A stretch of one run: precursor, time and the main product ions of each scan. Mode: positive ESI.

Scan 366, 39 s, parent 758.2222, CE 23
|m/z|RA|
|-----|-----|
|299.0615|1000|
|429.0889|549|
|503.1072|542|
|355.0706|464|
|415.0358|434|
|359.0280|365|
|281.0507|263|
|239.0948|229|
|221.0846|126|
|295.1033|120|
|225.0432|116|
|149.0448|100|
|341.0185|91|
|167.0557|87|

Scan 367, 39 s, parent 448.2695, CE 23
|m/z|RA|
|-----|-----|
|70.4607|1000|
|184.9333|981|
|56.3771|933|
|50.7008|892|
|90.1444|891|
|99.3317|888|
|228.2968|875|
|173.0219|872|
|139.2798|864|
|63.5356|863|
|80.4854|825|
|54.6101|816|
|198.7259|801|
|184.0243|796|

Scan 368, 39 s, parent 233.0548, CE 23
|m/z|RA|
|-----|-----|
|233.0538|1000|
|202.0892|322|

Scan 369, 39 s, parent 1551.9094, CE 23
|m/z|RA|
|-----|-----|
|415.3998|1000|
|190.1762|931|
|263.2988|893|
|235.1836|886|
|1207.8971|833|
|231.2231|801|
|521.8599|759|
|311.1489|738|
|150.6848|710|
|536.2894|706|

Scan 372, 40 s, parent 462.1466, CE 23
|m/z|RA|
|-----|-----|
|202.0658|1000|
|197.7721|564|
|346.1509|538|
|221.8342|513|
|224.2523|498|

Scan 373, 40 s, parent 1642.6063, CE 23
|m/z|RA|
|-----|-----|
|865.3426|1000|
|467.0489|992|
|391.6643|990|
|422.0840|974|
|1199.0781|971|
|295.3821|969|
|280.9815|968|
|151.9970|968|
|632.0112|967|
|987.8079|942|
|165.4082|930|
|200.0456|890|

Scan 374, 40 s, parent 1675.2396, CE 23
|m/z|RA|
|-----|-----|
|809.5103|1000|
|1047.6747|936|
|205.6016|773|
|418.8532|755|
|305.2885|738|
|163.0217|733|
|216.3000|721|
|183.0748|705|

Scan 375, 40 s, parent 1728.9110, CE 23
|m/z|RA|
|-----|-----|
|1716.2319|1000|
|742.7229|993|
|767.9225|957|
|487.8214|914|
|1210.8528|912|
|835.5858|896|
|497.7852|883|
|810.2310|880|
|208.4619|862|
|235.5866|847|
|156.8472|826|
|186.1314|816|
|156.8557|755|

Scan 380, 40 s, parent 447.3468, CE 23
|m/z|RA|
|-----|-----|
|202.0657|1000|
|429.1465|739|
|263.8144|588|
|193.1904|525|
|162.1899|521|
|107.0833|452|

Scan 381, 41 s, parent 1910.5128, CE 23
|m/z|RA|
|-----|-----|
|202.0891|1000|
|621.3736|678|
|380.7358|669|
|413.9673|663|
|356.2907|638|
|1237.6510|629|
|784.2993|624|
|460.4511|621|
|180.3928|621|
|504.9912|601|
|992.6526|589|
|217.9760|585|
|598.8649|581|
|165.4698|563|

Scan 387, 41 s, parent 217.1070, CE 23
|m/z|RA|
|-----|-----|
|217.1065|1000|
|155.0700|455|
|108.1427|238|
|116.9176|193|
|69.0359|188|

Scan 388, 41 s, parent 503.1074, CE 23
|m/z|RA|
|-----|-----|
|299.0616|1000|
|415.0372|831|
|281.0514|570|
|202.0893|519|
|167.0551|372|
|297.7806|319|
|64.9089|248|

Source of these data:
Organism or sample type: Homo sapiens
Instrument: Thermo Orbitrap Exploris 240
Study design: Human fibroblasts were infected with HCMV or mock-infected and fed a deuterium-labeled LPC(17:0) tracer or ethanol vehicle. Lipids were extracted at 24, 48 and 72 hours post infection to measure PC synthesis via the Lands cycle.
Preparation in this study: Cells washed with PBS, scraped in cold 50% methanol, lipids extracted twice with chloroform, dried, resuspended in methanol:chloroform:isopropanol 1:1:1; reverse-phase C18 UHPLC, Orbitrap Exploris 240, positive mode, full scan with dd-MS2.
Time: 24 hours post infection
Strain: HFF-hTERT fibroblasts
Treatment: mock infection
Material: cultured fibroblast cells
Data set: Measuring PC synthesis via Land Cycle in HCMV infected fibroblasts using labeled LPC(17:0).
